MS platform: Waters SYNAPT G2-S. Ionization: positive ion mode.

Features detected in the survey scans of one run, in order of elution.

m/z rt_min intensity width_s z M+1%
1168.926 6.67 1.0e3 10 - -
933.158 6.67 8.7e2 13 - -
1040.349 6.71 2.1e3 9 - -
1166.207 6.71 2.1e3 18 - -
984.853 6.71 1.9e3 20 - -
1098.125 6.71 1.5e3 7 - -
984.965 6.71 1.3e3 12 - -
985.011 6.71 9.5e2 12 - -
1097.364 6.71 6.6e2 14 - -
1046.511 6.71 5.8e2 8 - -
1040.178 6.72 2.6e3 17 - -
1112.442 6.72 1.0e3 6 - -
985.269 6.72 7.0e2 8 - -
250.178 6.75 2.6e3 6 - -
1166.330 6.75 2.1e3 10 - -
1037.007 6.75 1.5e3 16 - -
1166.522 6.75 1.4e3 19 - -
982.483 6.75 1.1e3 11 - -
985.373 6.75 8.7e2 9 - -
1040.084 6.75 8.6e2 6 - -
1097.772 6.77 2.5e3 19 - -
1112.375 6.77 1.5e3 7 - -
933.358 6.77 1.0e3 10 - -
1166.195 6.79 1.7e3 5 - -
1040.240 6.79 1.4e3 31 - -
1097.906 6.79 1.4e3 11 - -
1040.283 6.79 1.1e3 10 - -
1169.954 6.79 1.1e3 13 - -
1169.071 6.80 1.8e3 21 - -
353.230 6.80 1.3e3 9 - -
237.148 6.80 1.1e3 13 - -
1101.471 6.80 8.4e2 5 - -
1040.305 6.80 7.3e2 6 - -
1112.548 6.82 1.0e3 13 - -
1036.616 6.82 1.0e3 8 - -
1170.506 6.82 1.0e3 10 - -
1040.454 6.84 1.6e3 7 - -
332.152 6.84 1.2e3 6 - -
348.184 6.84 8.6e2 4 - -
1101.855 6.84 7.5e2 11 - -
1040.407 6.86 1.4e3 15 - -
1040.006 6.86 9.5e2 10 2 108
1170.278 6.87 1.5e3 6 - -
1100.365 6.87 1.2e3 5 - -
1170.702 6.87 8.6e2 16 - -
1170.570 6.89 1.4e3 17 - -
1097.840 6.89 1.2e3 15 - -
1181.578 6.89 9.7e2 7 - -
1170.341 6.89 9.1e2 20 - -
1040.791 6.89 8.9e2 6 - -
1100.482 6.91 1.3e3 9 - -
144.992 6.91 5.0e2 56 - -
1097.426 6.92 9.7e2 7 - -
1166.507 6.92 7.0e2 12 - -
1112.080 6.92 5.8e2 9 - -
1039.624 6.94 8.0e2 9 2 125
1166.449 6.94 7.6e2 12 - -
984.799 6.94 5.5e2 6 - -
308.208 6.94 5.0e2 15 - -
1040.567 6.96 1.1e3 10 - -
984.851 6.96 5.9e2 9 - -
1037.017 6.96 5.1e2 11 - -
1050.631 6.98 1.4e3 7 - -
1100.710 6.98 1.3e3 4 - -
1169.889 6.98 1.0e3 8 - -
982.380 6.98 1.0e3 12 - -
936.510 6.98 9.8e2 13 - -
982.282 6.98 6.0e2 4 - -
1181.891 6.98 5.2e2 9 - -
221.152 6.99 4.9e3 7 - -
1112.245 6.99 7.5e2 13 - -
1101.613 7.02 9.3e2 11 - -
1169.008 7.02 8.1e2 13 - -
1101.954 7.02 8.0e2 6 - -
1181.592 7.02 6.3e2 11 - -
1039.529 7.02 5.7e2 9 - -
464.283 7.04 1.1e3 7 - -
985.808 7.06 7.9e2 7 - -
1166.403 7.06 4.3e2 9 - -
1069.557 7.09 4.8e3 3 1 56
1039.344 7.09 5.9e2 5 - -
1181.947 7.09 5.2e2 5 - -
1100.828 7.09 4.4e2 10 - -
179.144 7.12 3.3e3 7 1 13
368.150 7.12 1.9e3 7 - -
384.116 7.12 1.4e3 6 - -
1181.774 7.12 8.6e2 7 - -
344.152 7.12 3.9e2 10 - -
334.235 7.14 7.1e2 8 - -
390.132 7.14 5.4e2 6 - -
218.154 7.14 4.2e2 13 - -
1101.304 7.14 3.9e2 8 - -
982.271 7.16 5.0e2 7 - -
335.219 7.18 1.1e3 6 - -
376.260 7.19 8.0e3 3 - -
423.235 7.19 6.7e2 6 - -
439.212 7.23 3.8e2 4 - -
219.138 7.24 1.2e3 7 - -
1170.509 7.24 3.6e2 7 - -
275.201 7.26 4.2e2 8 - -
